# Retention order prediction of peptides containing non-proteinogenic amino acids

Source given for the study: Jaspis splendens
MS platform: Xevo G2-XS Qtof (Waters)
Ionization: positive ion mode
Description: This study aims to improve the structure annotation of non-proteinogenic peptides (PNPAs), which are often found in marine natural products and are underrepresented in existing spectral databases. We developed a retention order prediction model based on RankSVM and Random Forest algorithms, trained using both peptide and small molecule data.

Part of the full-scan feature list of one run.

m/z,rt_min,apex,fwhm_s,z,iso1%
862.703,12.38,6.0e2,1,-,-
958.268,12.39,3.7e2,1,-,-
694.505,12.39,4.2e2,1,-,-
695.489,12.39,2.8e2,1,-,-
60.048,12.39,4.2e2,1,-,-
185.117,12.39,3.2e2,1,-,-
863.717,12.39,2.9e2,1,-,-
980.272,12.39,2.7e2,1,-,-
428.381,12.39,4.2e2,1,-,-
863.188,12.39,3.6e2,1,-,-
751.534,12.40,5.3e2,1,-,-
680.479,12.40,2.6e2,1,-,-
747.567,12.40,3.8e2,1,-,-
102.095,12.40,3.1e2,1,-,-
748.508,12.40,2.4e2,2,-,-
863.707,12.40,3.4e2,1,-,-
935.752,12.41,2.4e2,1,-,-
88.080,12.41,2.8e2,1,-,-
751.519,12.41,3.8e2,1,-,-
147.936,12.42,3.1e2,1,-,-
137.105,12.42,3.3e2,4,-,-
429.382,12.42,3.2e2,1,-,-
60.044,12.42,6.1e2,3,-,-
680.489,12.42,2.3e2,2,-,-
147.928,12.43,2.7e2,1,-,-
936.263,12.43,4.1e2,1,1,22
88.081,12.43,3.1e2,1,-,-
149.928,12.44,2.3e2,2,-,-
763.529,12.44,5.0e2,1,-,-
957.780,12.44,2.5e2,2,-,-
694.487,12.44,2.4e2,1,-,-
279.091,12.44,2.3e2,1,-,-
149.933,12.45,4.5e2,1,-,-
115.087,12.45,4.3e2,1,-,-
115.095,12.45,2.6e2,1,-,-
149.936,12.45,2.7e2,3,-,-
981.277,12.45,2.6e2,1,-,-
102.097,12.45,3.0e2,1,-,-
632.437,12.45,2.3e2,2,-,-
708.516,12.46,5.3e2,2,-,-
935.764,12.46,3.3e2,2,-,-
751.528,12.46,2.6e2,2,-,-
763.518,12.46,3.7e2,2,-,-
863.214,12.46,6.0e2,5,-,-
149.929,12.46,4.6e2,3,-,-
137.109,12.46,4.2e2,3,-,-
863.727,12.46,4.3e2,2,-,-
124.086,12.46,2.7e2,2,-,-
751.547,12.46,2.6e2,2,-,-
981.290,12.48,2.5e2,2,-,-
147.928,12.49,3.9e2,4,-,-
958.278,12.49,3.7e2,1,-,-
862.687,12.49,3.2e2,1,-,-
427.375,12.49,2.6e2,1,-,-
279.096,12.50,3.1e2,1,1,29
980.298,12.50,2.5e2,1,-,-
935.746,12.50,2.4e2,0,-,-
1031.320,12.50,2.9e2,0,-,-
663.463,12.50,5.0e2,0,-,-
60.047,12.51,3.4e2,1,-,-
1030.816,12.51,2.4e2,1,-,-
137.104,12.51,3.3e2,1,-,-
149.932,12.51,4.4e2,2,-,-
980.281,12.51,4.0e2,1,-,-
115.086,12.51,4.9e2,4,-,-
766.555,12.51,2.4e2,1,-,-
147.932,12.52,5.3e2,2,-,-
935.759,12.52,3.1e2,1,-,-
102.093,12.52,3.9e2,1,-,-
427.376,12.52,2.4e2,1,-,-
980.267,12.53,3.7e2,1,-,-
884.734,12.53,3.0e2,2,-,-
663.453,12.53,4.3e2,2,-,-
863.209,12.53,5.6e2,1,2,70
981.263,12.53,3.0e2,1,-,-
663.466,12.54,3.4e2,2,-,-
149.936,12.54,3.2e2,1,-,-
147.931,12.54,4.9e2,3,-,-
1053.342,12.54,2.4e2,2,-,-
102.099,12.54,2.3e2,1,-,-
765.515,12.54,3.2e2,1,-,-
935.752,12.54,3.0e2,1,-,-
147.939,12.54,2.3e2,1,-,-
863.711,12.54,2.4e2,1,-,-
149.930,12.55,3.5e2,1,-,-
137.107,12.55,4.1e2,0,-,-
163.120,12.55,3.1e2,1,-,-
149.927,12.55,2.8e2,1,-,-
88.081,12.56,3.5e2,1,-,-
763.505,12.56,3.0e2,1,-,-
980.295,12.56,2.5e2,1,-,-
765.544,12.56,5.7e2,1,-,-
102.100,12.57,2.4e2,2,-,-
957.783,12.57,2.4e2,1,-,-
144.981,12.57,3.2e2,1,-,-
163.122,12.57,3.0e2,0,-,-
149.931,12.57,2.7e2,1,-,-
862.705,12.57,4.5e2,2,2,110
936.259,12.57,3.4e2,1,-,-
1075.358,12.57,2.5e2,1,-,-
130.160,12.57,2.7e2,1,-,-
980.281,12.57,2.8e2,1,-,-
958.264,12.58,2.8e2,1,-,-
60.049,12.58,2.6e2,1,-,-
137.106,12.58,5.2e2,3,-,-
920.311,12.58,2.4e2,1,-,-
130.157,12.58,3.0e2,2,-,-
765.541,12.59,4.9e2,1,1,38
1053.834,12.59,2.6e2,1,-,-
936.276,12.59,2.4e2,1,-,-
864.207,12.59,2.8e2,1,-,-
862.722,12.59,4.0e2,1,-,-
111.091,12.60,2.9e2,3,-,-
980.306,12.60,2.6e2,1,-,-
112.094,12.60,2.8e2,1,-,-
1053.847,12.60,2.4e2,0,-,-
663.453,12.60,2.5e2,2,-,-
149.024,12.60,2.3e2,1,-,-
149.930,12.61,3.8e2,2,-,-
149.932,12.62,4.4e2,1,-,-
935.738,12.62,2.7e2,1,-,-
149.929,12.63,4.0e2,1,-,-
765.539,12.63,4.0e2,1,-,-
60.051,12.64,3.9e2,1,-,-
115.079,12.64,2.4e2,1,-,-
147.931,12.64,4.6e2,2,-,-
115.088,12.65,2.9e2,1,-,-
863.212,12.65,2.8e2,1,2,76
101.079,12.66,3.5e2,1,-,-
340.353,12.66,2.6e2,1,-,-
764.511,12.67,2.3e2,1,-,-
862.706,12.67,4.7e2,1,-,-
764.524,12.67,3.5e2,1,-,-
863.719,12.68,3.6e2,1,-,-
85.082,12.68,5.7e2,1,-,-
764.550,12.68,3.7e2,1,-,-
764.542,12.69,5.3e2,2,-,-
863.727,12.69,3.1e2,0,-,-
764.529,12.69,2.6e2,2,-,-
935.762,12.70,3.1e2,1,-,-
1030.831,12.71,2.3e2,1,-,-
863.194,12.71,3.8e2,1,-,-
112.086,12.71,2.5e2,1,-,-
147.931,12.71,4.6e2,1,-,-
957.798,12.72,2.5e2,1,-,-
149.926,12.72,2.9e2,1,-,-
863.217,12.73,4.9e2,1,2,61
115.086,12.73,3.5e2,4,-,-
936.759,12.73,2.9e2,1,-,-
60.051,12.73,2.5e2,1,-,-
980.281,12.73,2.3e2,3,-,-
935.763,12.74,2.4e2,0,2,69
536.164,12.74,4.1e2,2,-,-
149.933,12.74,2.9e2,1,-,-
862.716,12.74,5.9e2,4,-,-
97.077,12.74,2.7e2,1,-,-
936.247,12.75,2.7e2,1,-,-
863.204,12.75,4.4e2,1,-,-
60.041,12.75,3.8e2,1,-,-
247.873,12.76,3.2e2,1,-,-
483.828,12.76,4.6e2,1,-,-
263.869,12.76,4.5e2,2,-,-
532.355,12.76,4.0e2,1,-,-
382.929,12.76,3.9e2,0,-,-
246.887,12.76,3.7e2,1,-,-
146.987,12.76,3.2e2,1,-,-
112.526,12.77,5.7e2,1,-,-
114.955,12.77,5.7e2,1,-,-
102.955,12.77,3.7e2,0,-,-
128.108,12.77,2.7e2,1,-,-
102.510,12.77,2.5e2,1,-,-
299.897,12.77,3.9e2,1,-,-
306.893,12.77,6.0e2,1,-,-
265.886,12.77,5.1e2,1,-,-
294.887,12.77,4.5e2,1,-,-
480.190,12.77,2.9e2,1,-,-
332.908,12.77,2.7e2,1,-,-
276.898,12.77,6.0e2,1,-,-
288.896,12.77,5.6e2,1,-,-
295.901,12.77,5.3e2,1,-,-
481.183,12.77,3.6e2,1,-,-
161.967,12.77,3.2e2,2,-,-
119.954,12.77,2.5e2,1,-,-
254.868,12.77,2.4e2,2,-,-
125.985,12.77,5.0e2,1,-,-
187.992,12.77,2.8e2,1,-,-
406.815,12.77,2.3e2,1,-,-
180.965,12.78,4.5e2,3,-,-
479.183,12.78,4.1e2,1,-,-
79.003,12.78,4.1e2,1,-,-
415.826,12.78,3.1e2,1,-,-
144.992,12.78,2.9e2,1,-,-
246.882,12.78,2.9e2,1,-,-
131.533,12.78,2.6e2,1,-,-
266.889,12.78,2.5e2,1,-,-
101.508,12.78,6.0e2,1,-,-
101.011,12.78,5.6e2,1,-,-
155.964,12.78,4.2e2,1,-,-
256.882,12.78,3.3e2,1,-,-
215.895,12.78,4.4e2,1,-,-
